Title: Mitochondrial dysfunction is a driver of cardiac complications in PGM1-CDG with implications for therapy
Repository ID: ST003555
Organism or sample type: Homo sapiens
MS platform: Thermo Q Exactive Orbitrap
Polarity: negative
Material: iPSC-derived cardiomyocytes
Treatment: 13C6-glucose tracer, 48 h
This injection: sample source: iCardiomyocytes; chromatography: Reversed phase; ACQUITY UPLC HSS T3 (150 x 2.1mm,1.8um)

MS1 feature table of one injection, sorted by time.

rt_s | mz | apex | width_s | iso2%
88 | 231.082 | 9.2e5 | 3 | -
88 | 391.070 | 8.4e5 | 3 | -
88 | 238.031 | 7.5e5 | 3 | -
88 | 185.076 | 1.4e7 | 3 | 1
88 | 227.065 | 1.0e7 | 5 | 4
88 | 104.035 | 9.5e6 | 2 | -
88 | 213.049 | 8.5e6 | 3 | -
88 | 254.088 | 4.5e6 | 3 | 10
88 | 127.051 | 3.5e6 | 2 | -
88 | 225.062 | 2.2e6 | 3 | -
88 | 243.042 | 2.2e6 | 4 | 7
88 | 173.054 | 2.0e6 | 6 | -
88 | 260.108 | 2.0e6 | 2 | -
88 | 244.094 | 1.7e6 | 3 | -
88 | 184.073 | 1.4e6 | 3 | -
88 | 228.060 | 1.3e6 | 3 | -
88 | 161.046 | 1.2e6 | 3 | -
88 | 381.100 | 1.0e6 | 3 | -
88 | 243.039 | 9.8e5 | 7 | -
88 | 242.087 | 6.6e5 | 3 | -
88 | 201.049 | 6.3e5 | 3 | -
88 | 229.023 | 5.8e5 | 3 | -
88 | 182.066 | 5.0e5 | 3 | -
89 | 311.109 | 9.0e6 | 3 | -
89 | 130.051 | 8.7e6 | 2 | -
89 | 284.098 | 6.5e6 | 3 | 9
89 | 285.081 | 4.7e6 | 3 | -
89 | 317.129 | 4.0e6 | 2 | -
89 | 290.118 | 2.9e6 | 3 | 8
89 | 271.114 | 2.9e6 | 4 | -
89 | 258.070 | 2.7e6 | 2 | 10
89 | 148.072 | 2.5e6 | 2 | -
89 | 242.076 | 1.8e6 | 3 | -
89 | 453.133 | 1.2e6 | 3 | -
89 | 277.134 | 1.2e6 | 3 | -
89 | 231.060 | 7.3e5 | 2 | -
89 | 426.121 | 5.8e5 | 3 | -
89 | 301.055 | 5.6e5 | 3 | -
89 | 411.093 | 5.3e5 | 3 | -
89 | 299.097 | 1.6e7 | 3 | 4
89 | 91.051 | 1.1e7 | 2 | -
89 | 113.036 | 8.4e6 | 4 | -
89 | 331.145 | 7.4e6 | 4 | 4
89 | 272.086 | 4.8e6 | 4 | 12
89 | 114.020 | 4.7e6 | 5 | -
89 | 316.116 | 4.1e6 | 5 | -
89 | 149.075 | 3.5e6 | 2 | -
89 | 74.025 | 3.0e6 | 7 | -
89 | 315.071 | 2.2e6 | 3 | 6
89 | 105.039 | 2.0e6 | 4 | -
89 | 260.998 | 1.4e6 | 5 | -
89 | 106.042 | 1.2e6 | 3 | -
89 | 111.020 | 1.1e6 | 5 | -
89 | 107.045 | 8.9e5 | 3 | -
89 | 391.158 | 8.9e5 | 3 | -
89 | 95.025 | 8.2e5 | 6 | -
89 | 330.141 | 7.3e5 | 4 | -
89 | 263.099 | 6.9e5 | 3 | -
89 | 395.116 | 6.8e5 | 5 | -
89 | 328.135 | 6.2e5 | 4 | -
89 | 389.110 | 5.9e5 | 5 | -
90 | 277.115 | 5.6e6 | 3 | 5
90 | 467.149 | 2.5e6 | 3 | 9
90 | 319.126 | 2.4e6 | 5 | -
90 | 388.148 | 1.3e6 | 3 | -
90 | 483.123 | 9.5e5 | 3 | -
90 | 242.080 | 9.1e5 | 6 | -
90 | 241.012 | 6.6e5 | 4 | -
90 | 245.090 | 5.9e5 | 5 | -
90 | 288.060 | 5.3e5 | 6 | -
90 | 440.137 | 5.0e5 | 4 | -
90 | 132.043 | 4.9e5 | 4 | -
90 | 291.131 | 1.5e7 | 3 | 8
90 | 128.035 | 9.7e6 | 3 | 4
90 | 214.049 | 8.7e6 | 4 | 2
90 | 148.072 | 7.3e6 | 3 | -
90 | 149.075 | 5.9e6 | 3 | -
90 | 402.164 | 5.1e6 | 3 | 9
90 | 481.164 | 4.1e6 | 3 | 15
90 | 217.058 | 4.1e6 | 4 | -
90 | 405.174 | 3.6e6 | 3 | -
90 | 150.079 | 3.0e6 | 4 | -
90 | 259.101 | 1.8e6 | 4 | -
90 | 497.138 | 1.4e6 | 2 | -
90 | 316.122 | 1.1e6 | 3 | -
90 | 382.099 | 9.3e5 | 3 | -
90 | 125.036 | 9.1e5 | 4 | -
90 | 101.072 | 9.1e5 | 3 | -
90 | 570.216 | 8.4e5 | 3 | -
90 | 250.104 | 7.3e5 | 3 | -
90 | 294.141 | 7.0e5 | 3 | -
90 | 109.041 | 6.6e5 | 4 | -
90 | 649.215 | 6.0e5 | 2 | -
90 | 573.227 | 5.7e5 | 3 | -
90 | 295.144 | 5.5e5 | 3 | -
90 | 318.129 | 5.2e5 | 3 | -
90 | 385.109 | 4.9e5 | 3 | -
91 | 154.062 | 4.5e6 | 7 | -
91 | 329.086 | 3.9e6 | 4 | 9
91 | 298.102 | 1.6e6 | 3 | -
91 | 385.146 | 1.2e6 | 3 | 15
91 | 90.047 | 9.7e5 | 3 | -
91 | 494.118 | 8.1e5 | 4 | -
91 | 276.120 | 8.0e5 | 3 | -
91 | 124.007 | 6.6e5 | 3 | -
91 | 493.120 | 5.8e5 | 3 | -
92 | 127.051 | 1.7e7 | 3 | 4
92 | 327.140 | 5.5e6 | 3 | 5
92 | 286.102 | 4.4e6 | 3 | -
92 | 212.054 | 1.1e6 | 5 | -
92 | 264.120 | 1.1e6 | 3 | -
92 | 286.114 | 9.6e5 | 4 | 24
92 | 249.109 | 7.9e5 | 3 | -
92 | 273.129 | 7.9e5 | 3 | -
92 | 312.129 | 6.6e5 | 3 | -
92 | 300.129 | 9.1e6 | 3 | -
92 | 181.072 | 5.1e6 | 3 | -
92 | 298.114 | 4.3e6 | 14 | -
92 | 304.134 | 2.0e6 | 6 | -
92 | 200.054 | 1.0e6 | 3 | -
92 | 302.075 | 8.6e5 | 3 | -
92 | 259.091 | 6.5e5 | 2 | -
92 | 306.150 | 5.5e5 | 3 | -
93 | 116.047 | 1.4e6 | 3 | -
93 | 262.115 | 5.1e5 | 3 | -
93 | 499.219 | 1.7e6 | 4 | -
93 | 413.170 | 1.3e6 | 3 | -
93 | 249.978 | 1.1e6 | 10 | -
93 | 164.039 | 6.7e5 | 3 | -
93 | 262.000 | 6.5e5 | 15 | -
93 | 353.148 | 6.0e5 | 3 | -
93 | 485.203 | 4.8e5 | 3 | -
94 | 130.062 | 4.1e6 | 3 | -
94 | 88.040 | 3.6e6 | 4 | -
94 | 212.065 | 4.8e5 | 3 | -
95 | 235.974 | 7.4e6 | 9 | -
95 | 115.921 | 3.8e6 | 6 | -
95 | 232.975 | 7.3e5 | 8 | -
95 | 120.013 | 6.7e5 | 15 | -
95 | 310.125 | 5.1e5 | 3 | -
96 | 127.051 | 6.5e6 | 3 | -
96 | 294.119 | 2.3e6 | 3 | -
96 | 117.066 | 1.3e6 | 2 | -
96 | 118.070 | 1.0e6 | 2 | -
96 | 196.059 | 1.0e6 | 3 | -
96 | 300.139 | 8.9e5 | 2 | -
96 | 119.073 | 6.1e5 | 2 | -
96 | 291.015 | 4.9e5 | 3 | -
97 | 487.178 | 7.9e5 | 7 | -
97 | 401.130 | 5.5e5 | 10 | -
98 | 225.062 | 7.1e5 | 11 | -
99 | 306.166 | 6.2e5 | 7 | -
99 | 480.102 | 7.9e5 | 6 | -
99 | 493.120 | 6.5e5 | 6 | -
100 | 494.117 | 1.1e6 | 6 | -
100 | 479.105 | 5.8e5 | 7 | -
100 | 221.060 | 9.9e6 | 9 | 5
100 | 115.921 | 9.3e6 | 5 | -
100 | 239.016 | 8.2e6 | 8 | -
100 | 291.131 | 6.5e6 | 6 | 10
100 | 402.164 | 3.2e6 | 6 | 8
100 | 311.109 | 3.0e6 | 7 | -
100 | 405.174 | 2.2e6 | 6 | 6
100 | 317.129 | 1.3e6 | 8 | -
100 | 310.114 | 1.3e6 | 8 | -
100 | 290.118 | 9.1e5 | 9 | -
100 | 254.088 | 7.8e5 | 9 | -
100 | 391.158 | 6.5e5 | 6 | -
100 | 327.131 | 5.1e5 | 6 | -
101 | 114.056 | 1.5e7 | 5 | -
101 | 185.076 | 5.4e6 | 9 | -
101 | 148.072 | 4.7e6 | 7 | -
101 | 217.058 | 3.8e6 | 7 | -
101 | 149.075 | 3.6e6 | 5 | -
101 | 277.115 | 3.3e6 | 6 | 5
101 | 388.148 | 1.0e6 | 6 | -
101 | 316.134 | 6.1e5 | 7 | -
101 | 262.115 | 5.0e5 | 5 | -
101 | 215.052 | 5.0e5 | 7 | -
101 | 91.051 | 1.5e7 | 8 | -
101 | 127.051 | 1.1e7 | 8 | -
101 | 124.007 | 5.3e5 | 6 | -
102 | 300.129 | 2.1e6 | 6 | -
102 | 244.987 | 1.0e6 | 8 | -
102 | 182.987 | 9.0e5 | 7 | -
102 | 200.997 | 8.3e5 | 7 | -
103 | 116.072 | 7.3e6 | 2 | -
103 | 101.934 | 6.5e5 | 6 | -
104 | 116.929 | 1.6e7 | 7 | -
104 | 130.944 | 1.2e7 | 3 | -
104 | 100.934 | 6.2e6 | 6 | -
104 | 132.924 | 4.2e6 | 6 | -
104 | 116.921 | 3.6e6 | 6 | -
104 | 158.939 | 2.5e6 | 22 | -
104 | 99.926 | 2.3e6 | 8 | -
104 | 159.939 | 6.5e5 | 11 | -
104 | 113.926 | 1.7e6 | 6 | -
104 | 160.936 | 1.5e6 | 11 | -
104 | 131.944 | 1.3e6 | 7 | -
104 | 117.919 | 9.0e5 | 6 | -
